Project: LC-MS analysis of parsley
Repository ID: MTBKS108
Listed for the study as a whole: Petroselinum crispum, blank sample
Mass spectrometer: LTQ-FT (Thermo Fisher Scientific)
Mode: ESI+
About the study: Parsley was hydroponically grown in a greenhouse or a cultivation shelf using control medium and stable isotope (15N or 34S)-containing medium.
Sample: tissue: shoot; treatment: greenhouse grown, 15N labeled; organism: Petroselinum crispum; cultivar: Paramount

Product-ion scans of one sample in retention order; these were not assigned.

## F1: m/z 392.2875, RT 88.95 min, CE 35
120.927:86 123.121:76 148.929:759 149.977:413 163.210:101 166.998:248 167.902:207 172.115:109 197.198:82 210.220:109 239.998:74 261.006:72 261.917:92 264.068:135 265.163:142 278.895:73 280.076:295 304.214:100 308.044:92 315.212:95 334.227:160 336.294:167 343.334:201 357.311:83 359.978:74 374.210:999 375.181:223 377.121:100

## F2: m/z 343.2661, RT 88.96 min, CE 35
123.070:19 136.921:12 173.046:14 175.110:19 177.150:15 182.887:11 193.175:17 207.053:14 209.157:12 211.033:12 223.092:12 227.153:15 241.183:28 243.292:12 245.147:13 255.219:32 259.019:15 273.228:15 296.925:23 301.326:25 302.328:15 307.303:70 311.122:15 313.117:19 314.318:53 315.343:38 325.184:999 326.235:24

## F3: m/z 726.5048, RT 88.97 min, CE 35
287.358:310 294.206:199 299.849:306 333.115:271 364.326:191 437.322:187 460.121:191 465.401:165 473.518:518 483.926:164 522.404:218 553.462:279 561.519:341 570.224:559 594.508:244 597.561:999 598.378:306 614.692:163 638.547:182 648.905:432 666.654:398 673.332:156 677.257:218 680.388:550 690.343:425 695.543:321 708.343:439 709.475:960

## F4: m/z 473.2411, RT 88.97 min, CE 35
185.211:466 220.233:247 225.105:322 251.111:223 253.085:467 255.025:806 267.179:880 276.881:258 281.280:356 287.192:716 297.174:499 310.934:999 325.267:294 328.786:235 341.166:644 347.111:259 349.314:238 366.266:406 368.993:464 370.020:222 387.428:295 390.442:232 417.359:373 418.421:241 427.426:371 431.732:426 437.371:970 455.373:255

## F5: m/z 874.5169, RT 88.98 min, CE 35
280.918:65 300.785:54 313.287:88 469.403:192 486.045:122 515.709:138 521.116:60 522.640:48 533.143:78 566.485:95 571.407:83 601.433:71 618.336:99 632.120:82 674.440:54 680.471:124 710.760:129 719.511:99 739.310:116 744.433:54 780.408:133 785.072:350 813.730:54 816.967:65 838.560:77 842.304:999 856.048:160

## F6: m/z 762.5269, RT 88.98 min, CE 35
295.149:77 303.108:42 306.230:84 325.087:47 427.160:30 433.388:35 442.405:31 470.225:37 471.188:51 484.314:55 491.346:999 497.250:73 502.607:81 504.454:37 513.339:571 515.311:46 515.978:67 550.282:31 577.889:37 601.725:77 623.021:55 629.480:35 659.406:84 684.372:31 687.585:32 700.716:59 727.213:35 744.214:261

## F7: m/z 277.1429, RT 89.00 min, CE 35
82.991:294 95.010:80 108.105:37 109.108:35 119.072:30 136.054:40 149.033:44 162.909:82 174.966:39 187.057:52 192.167:111 193.853:27 194.973:49 198.895:33 201.074:144 202.978:52 209.096:53 217.190:31 219.026:112 221.205:142 222.070:65 231.103:118 235.203:999 245.098:61 248.088:131 249.189:49 259.186:394 262.027:118

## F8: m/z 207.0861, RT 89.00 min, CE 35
68.893:49 82.949:29 88.941:185 99.062:17 101.122:24 106.991:21 108.907:35 111.033:70 121.138:23 123.110:30 128.878:271 133.047:472 145.062:309 146.940:187 149.044:69 150.961:999 161.104:41 163.086:45 165.031:45 166.040:19 171.028:19 174.838:24 176.119:330 176.991:189 179.055:110 189.004:978 190.962:17 192.033:87

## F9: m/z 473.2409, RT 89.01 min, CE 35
179.827:130 187.146:197 189.108:148 209.024:110 249.112:226 253.126:119 255.078:306 275.283:185 296.801:236 307.363:135 313.227:403 325.202:166 327.149:179 341.166:290 343.306:152 363.260:146 368.817:140 375.128:137 375.908:129 380.175:121 385.092:155 399.177:143 401.747:116 423.273:229 437.254:270 441.482:132 454.502:235 455.301:999

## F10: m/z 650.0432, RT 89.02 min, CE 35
240.974:126 265.278:161 271.102:120 297.121:106 306.132:115 349.226:127 355.187:105 365.075:101 389.395:115 403.309:140 417.123:363 427.353:185 475.256:106 476.990:342 503.140:105 533.239:154 557.206:169 571.512:107 575.313:392 587.335:308 589.729:106 591.561:131 592.567:145 593.530:134 603.392:125 606.399:234 631.397:999 632.420:221

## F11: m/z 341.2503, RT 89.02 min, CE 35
121.015:15 122.979:16 135.047:30 143.090:18 149.125:15 157.144:16 159.120:16 168.974:20 172.969:19 177.110:11 181.094:21 183.033:28 187.030:14 207.085:13 209.211:14 223.217:18 227.089:10 233.123:12 243.141:30 245.270:17 283.138:14 295.291:21 296.312:12 299.167:15 305.295:45 313.197:27 323.211:999 324.072:10

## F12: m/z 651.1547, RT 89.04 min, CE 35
271.074:999 403.080:24 433.127:45 475.174:28 519.145:620 521.226:11 565.083:46 633.306:12

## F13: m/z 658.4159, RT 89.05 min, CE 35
215.265:19 221.970:22 229.142:54 244.860:19 307.343:131 314.124:30 361.327:32 367.339:18 369.013:31 405.331:19 419.489:19 424.464:27 439.662:19 443.350:152 460.174:50 461.434:999 479.076:240 485.178:18 498.471:18 517.413:25 582.222:18 599.260:39 605.365:487 617.189:22 623.221:260 630.411:18 640.018:111 640.750:29

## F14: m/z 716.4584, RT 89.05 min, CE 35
281.258:164 309.225:223 335.239:114 352.427:156 357.380:414 368.440:114 371.014:121 381.076:141 411.296:127 426.516:128 464.218:115 465.254:284 491.473:999 510.315:118 519.400:652 585.738:128 601.154:235 613.136:148 627.792:182 628.517:370 645.441:175 656.263:155 662.893:168 670.591:176 681.445:183 682.176:141 697.758:240 698.826:151

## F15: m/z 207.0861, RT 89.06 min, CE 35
68.935:59 82.948:46 88.916:223 99.098:21 100.928:15 107.063:17 109.035:33 111.023:81 119.109:29 128.930:245 133.068:455 137.108:23 144.983:360 147.058:162 149.064:67 151.054:773 160.920:57 163.016:59 165.056:39 165.983:25 170.986:27 175.080:50 176.089:191 177.016:152 179.124:128 189.009:999 191.033:17 192.123:54

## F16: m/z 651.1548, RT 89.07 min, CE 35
271.056:999 403.182:27 433.075:60 475.270:53 501.080:17 518.615:66 519.229:630 565.018:62 606.842:10 633.632:12

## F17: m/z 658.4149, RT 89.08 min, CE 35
227.047:34 229.046:23 233.230:12 307.228:48 323.308:21 359.092:11 363.430:12 364.937:23 369.375:21 373.870:11 415.350:17 428.112:12 441.263:16 443.489:94 448.485:13 461.407:999 467.833:11 479.283:28 498.502:10 521.803:13 564.270:14 569.279:18 590.879:10 605.284:325 623.073:80 639.727:15 640.472:14 641.210:35

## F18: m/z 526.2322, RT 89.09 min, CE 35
186.995:56 199.210:56 259.099:37 265.318:56 268.138:44 271.120:39 281.888:39 297.173:68 303.026:65 312.383:58 330.008:35 335.055:117 337.159:63 371.138:70 408.210:32 414.985:33 424.180:37 437.674:116 457.202:72 464.450:39 465.439:75 466.466:49 468.464:98 478.361:30 480.250:42 507.848:999 508.658:102 509.450:122

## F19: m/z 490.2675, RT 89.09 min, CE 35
166.155:70 167.068:121 191.198:32 208.949:33 221.032:52 238.125:137 239.065:132 252.837:53 254.249:85 255.039:46 267.107:80 280.803:44 326.913:88 343.113:85 370.908:79 380.892:82 382.829:999 384.254:462 385.101:944 414.182:61 415.008:83 433.037:73 434.353:79 446.076:35 456.795:345 472.676:35 474.361:286 475.039:425

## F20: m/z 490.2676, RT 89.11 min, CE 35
165.012:85 166.885:69 177.118:46 239.235:95 248.230:42 252.960:65 254.948:116 275.181:51 282.761:43 290.129:40 322.313:34 326.349:84 327.122:54 370.885:91 381.265:85 382.398:197 383.059:472 384.178:384 385.012:999 414.301:109 415.011:44 433.191:63 434.437:55 456.264:188 457.008:149 474.121:406 474.883:322 483.346:83

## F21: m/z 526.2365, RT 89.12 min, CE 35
193.080:184 235.081:128 256.147:262 307.331:171 311.153:206 355.275:82 358.277:90 371.018:78 377.328:106 387.877:190 394.002:145 394.688:74 404.442:120 410.212:98 419.150:78 421.332:115 433.250:86 434.318:152 448.135:75 450.253:82 466.363:199 467.281:126 469.832:78 471.572:86 477.152:131 507.300:115 508.351:999 509.299:535

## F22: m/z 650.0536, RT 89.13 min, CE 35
219.208:119 237.072:126 270.184:94 274.254:135 281.324:133 282.762:147 313.246:118 367.386:168 380.192:158 422.977:159 444.295:116 463.300:258 475.349:189 493.551:104 519.055:176 547.293:188 561.320:93 575.427:270 581.539:105 587.563:118 589.235:260 591.600:132 593.309:247 604.566:111 614.535:142 617.475:90 631.208:999 632.493:711

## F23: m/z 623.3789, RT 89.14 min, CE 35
269.165:81 309.196:240 321.129:100 325.198:112 337.304:84 340.805:122 371.263:103 398.989:70 407.078:72 413.264:119 431.291:111 435.964:72 451.270:97 479.341:111 493.437:170 519.592:98 537.254:164 538.267:87 549.426:90 562.985:92 563.611:223 565.408:114 567.506:72 569.621:94 577.178:111 579.304:69 587.401:157 605.290:999

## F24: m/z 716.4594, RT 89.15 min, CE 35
241.129:132 298.886:118 311.094:124 349.228:130 350.817:160 386.045:159 491.152:412 494.568:130 501.477:153 519.243:999 526.458:469 527.235:125 561.564:246 580.596:166 586.621:290 588.219:267 599.408:156 612.607:160 640.730:452 650.668:124 658.437:213 663.435:444 667.174:188 670.076:144 680.605:290 681.243:228 697.646:210 699.521:520

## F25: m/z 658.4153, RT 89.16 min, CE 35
229.087:41 233.125:38 234.259:73 308.108:82 317.060:47 341.421:38 357.201:61 444.044:89 455.345:45 459.542:39 461.385:408 462.443:999 479.675:55 480.395:134 517.505:91 527.107:62 529.007:39 557.634:37 588.398:50 595.258:47 598.968:65 601.526:51 606.353:653 624.230:189 625.513:38 627.388:95 641.380:534 642.099:64

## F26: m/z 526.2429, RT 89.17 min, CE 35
184.849:122 238.024:129 258.999:239 289.184:195 295.246:166 327.206:357 337.149:117 340.085:332 344.194:129 359.336:115 365.733:204 395.263:130 403.437:401 409.161:149 410.427:151 411.390:137 412.502:256 413.795:115 418.172:188 438.318:142 452.374:172 466.341:158 468.315:383 480.906:350 490.436:224 507.449:861 508.357:999 509.237:343

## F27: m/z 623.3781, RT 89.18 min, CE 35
227.070:98 294.116:100 297.342:167 307.301:134 309.180:153 324.817:108 335.145:82 337.345:122 371.209:214 407.216:90 431.413:151 459.427:205 461.387:130 465.461:72 487.098:148 493.272:145 503.305:102 505.483:77 519.369:77 549.424:108 563.415:146 565.122:98 567.283:137 569.300:89 577.313:126 579.490:72 587.334:75 605.297:999

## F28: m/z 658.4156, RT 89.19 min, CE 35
216.174:88 231.207:34 296.967:29 308.361:32 329.122:32 351.151:30 370.346:29 379.452:26 381.117:42 444.435:190 461.684:333 462.415:999 479.271:57 480.345:182 484.344:30 486.296:35 517.340:59 546.178:28 561.656:25 588.495:54 598.497:27 599.365:32 606.328:481 613.315:49 618.091:50 624.231:133 640.794:32 641.481:238

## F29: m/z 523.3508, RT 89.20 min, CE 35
185.070:360 325.349:11 335.324:17 337.268:44 357.379:10 463.193:47 505.397:999

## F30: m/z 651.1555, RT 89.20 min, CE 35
223.088:17 264.309:18 271.060:999 272.118:980 309.312:16 313.169:14 314.167:30 321.386:27 346.283:16 365.145:17 402.942:20 432.938:14 434.121:101 461.283:17 474.926:20 476.248:46 479.330:60 502.204:34 519.049:232 520.126:933 563.023:41 566.288:140 577.199:23 592.612:18 606.473:18 608.230:22 633.321:35 634.182:84

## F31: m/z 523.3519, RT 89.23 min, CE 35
185.025:303 337.244:73 351.202:10 365.408:12 435.201:11 449.083:14 463.417:14 465.407:15 505.358:999

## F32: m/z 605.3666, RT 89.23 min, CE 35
226.979:74 229.038:162 239.192:91 241.019:111 285.163:79 289.243:72 291.293:85 299.158:87 305.207:68 313.181:92 323.048:148 341.216:385 343.345:85 349.323:75 359.183:287 377.263:88 397.289:72 415.168:74 433.219:262 461.339:69 463.139:73 515.561:76 517.344:97 531.221:191 533.327:87 545.433:66 569.300:395 587.461:999

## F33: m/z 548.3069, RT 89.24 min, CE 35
190.892:17 232.963:10 235.046:14 251.152:11 277.078:11 322.944:13 368.838:11 380.925:15 398.877:10 405.481:39 406.353:30 424.980:18 440.981:999 463.356:10 485.291:28 486.181:33 487.731:12 503.100:25 504.365:24 512.610:27 529.526:150 530.467:151

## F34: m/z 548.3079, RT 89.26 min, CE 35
189.076:17 191.060:19 206.980:14 233.183:18 235.015:22 251.025:15 253.138:15 278.811:24 323.018:19 381.316:12 393.388:13 399.043:30 405.320:51 406.444:28 424.842:17 441.180:999 485.280:73 486.345:26 488.597:10 502.856:22 503.510:22 504.415:22 512.961:17 529.267:174 530.390:138 531.044:42

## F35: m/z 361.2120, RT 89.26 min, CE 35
147.938:57 161.928:149 175.219:57 215.047:53 221.010:151 255.019:190 259.978:87 261.268:77 275.026:57 277.167:281 279.049:543 280.223:70 289.157:105 301.125:311 303.189:147 304.326:61 306.751:134 315.038:82 324.162:53 326.095:57 328.171:235 329.185:134 333.111:578 340.367:237 343.252:999 343.993:62 346.306:334 358.910:108

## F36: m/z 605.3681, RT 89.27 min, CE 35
221.147:90 229.109:267 241.197:79 253.315:157 255.185:89 257.023:93 285.273:88 299.189:99 305.330:80 323.310:250 325.247:96 331.305:70 335.169:77 341.390:499 355.289:91 359.258:261 383.286:71 415.271:296 433.319:327 463.370:160 483.456:82 495.305:77 513.369:100 531.422:177 545.176:104 551.295:74 569.310:502 587.365:999

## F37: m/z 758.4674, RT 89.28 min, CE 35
377.171:137 390.393:118 405.947:186 409.355:174 454.968:176 461.502:842 462.378:999 466.135:174 479.459:186 480.257:132 494.062:119 497.568:133 512.578:490 519.360:239 529.640:140 530.654:591 535.525:121 547.835:497 553.262:187 561.125:111 581.494:173 606.352:219 629.453:190 641.893:136 673.677:137 695.376:114 724.483:115 741.476:470

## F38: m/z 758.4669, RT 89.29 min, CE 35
229.172:140 297.243:45 307.284:138 310.946:31 387.030:67 412.412:54 419.696:50 443.379:113 455.215:47 461.363:999 465.451:150 466.211:70 471.174:31 479.401:109 511.402:193 529.299:553 533.464:104 534.412:366 543.564:41 547.470:123 578.307:43 605.369:200 622.423:39 655.561:44 660.265:67 723.273:71 739.554:45 740.531:31

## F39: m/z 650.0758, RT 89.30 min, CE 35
253.296:126 255.221:203 311.173:106 385.380:112 389.318:131 395.468:141 431.231:182 439.693:138 455.226:112 467.543:175 477.810:149 479.272:135 487.413:118 495.701:142 501.367:128 517.379:202 529.245:101 536.286:104 547.426:135 565.461:146 589.354:328 590.339:166 592.201:242 593.476:175 603.367:229 631.285:999 631.994:101 632.723:112

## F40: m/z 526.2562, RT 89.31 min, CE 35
154.934:90 173.091:122 218.984:286 234.144:131 254.157:95 282.939:85 284.346:75 305.049:80 310.879:140 335.014:131 358.241:157 364.171:95 411.505:121 420.862:213 430.340:198 440.514:136 449.731:155 463.292:175 477.221:518 479.906:117 480.848:80 484.880:185 486.308:214 495.200:114 496.463:100 507.938:999 508.570:483 509.185:389

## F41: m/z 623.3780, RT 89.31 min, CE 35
195.106:64 287.186:67 292.910:111 300.235:113 309.316:284 324.306:70 339.767:110 342.956:144 344.072:159 371.250:168 395.317:64 401.080:67 408.318:64 420.031:93 429.386:99 449.455:80 462.286:115 476.977:86 536.362:87 537.992:85 548.282:90 564.340:95 567.066:111 570.510:195 588.226:122 589.058:64 597.482:140 606.441:999

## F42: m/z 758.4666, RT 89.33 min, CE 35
229.186:42 307.313:116 342.047:31 419.472:103 443.438:191 461.392:999 465.502:113 466.390:190 468.976:38 479.250:102 491.137:46 511.265:108 512.284:36 529.346:402 533.333:75 534.406:172 543.304:65 544.308:30 547.356:183 593.612:30 596.351:108 605.205:100 605.905:35 623.292:39 698.432:28 722.381:26 740.343:27 741.363:31

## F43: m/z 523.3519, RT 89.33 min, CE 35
185.012:257 186.023:49 418.965:10 464.319:25 506.313:999 507.223:16

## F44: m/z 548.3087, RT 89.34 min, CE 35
211.093:18 253.196:30 279.084:25 281.119:15 294.901:21 301.219:79 321.662:16 383.078:16 400.055:22 407.006:129 419.205:43 425.794:63 440.450:33 441.232:594 442.122:999 459.105:16 460.806:20 486.260:53 487.386:86 489.438:38 491.298:33 499.583:19 500.332:15 505.134:44 512.677:22 513.444:41 530.610:139 531.520:324

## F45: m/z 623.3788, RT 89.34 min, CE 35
181.100:73 291.010:84 294.104:73 307.036:84 310.205:311 315.284:70 349.308:86 382.899:102 384.058:71 457.895:102 461.508:70 468.520:77 503.774:102 521.467:98 522.194:70 528.604:130 547.920:170 550.436:102 561.582:66 562.498:67 577.915:70 588.360:316 589.410:118 592.319:178 596.406:125 605.784:162 606.542:999 607.250:196

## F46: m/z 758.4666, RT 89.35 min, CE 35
233.250:99 308.074:91 368.855:96 427.047:140 437.462:103 439.144:93 443.461:154 461.250:761 462.381:999 466.214:241 480.315:115 512.364:349 517.773:95 519.162:212 529.549:105 530.490:195 534.403:208 535.399:347 543.347:169 544.379:216 545.415:154 548.453:153 575.471:90 606.144:293 705.496:89 715.516:132 723.247:158 731.447:90

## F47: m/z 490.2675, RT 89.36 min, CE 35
158.890:20 165.120:69 221.026:21 226.998:23 230.971:22 237.107:153 253.044:91 263.081:18 265.114:15 281.075:37 318.270:15 339.306:31 340.913:40 349.393:14 368.947:40 373.454:24 381.312:70 382.889:999 400.885:21 412.951:47 446.479:44 448.901:15 454.427:52 455.172:74 470.357:15 471.387:39 472.283:175 473.105:96

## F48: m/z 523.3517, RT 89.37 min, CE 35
185.051:203 186.126:75 338.167:32 506.372:999

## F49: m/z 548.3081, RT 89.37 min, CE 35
234.087:16 235.072:21 278.307:22 301.203:49 321.313:27 345.370:14 351.199:15 377.207:42 400.311:20 406.413:52 407.362:60 410.947:19 419.434:15 425.776:41 441.296:799 442.174:999 451.363:27 459.143:16 485.474:24 486.563:60 487.480:105 489.474:29 503.091:32 505.233:29 512.541:20 530.388:220 531.297:315 531.990:40

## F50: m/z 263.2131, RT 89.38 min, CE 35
104.945:503 123.018:999 245.005:22

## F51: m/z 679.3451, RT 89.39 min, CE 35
207.181:208 299.292:524 361.394:268 366.377:213 377.155:211 378.780:204 380.064:416 386.968:258 429.410:626 433.257:311 435.452:270 465.067:200 477.185:221 489.457:250 507.246:430 517.434:267 532.186:281 533.319:239 539.377:244 547.268:293 563.401:610 579.925:296 581.455:708 612.831:275 618.489:420 619.540:464 660.668:725 661.593:999
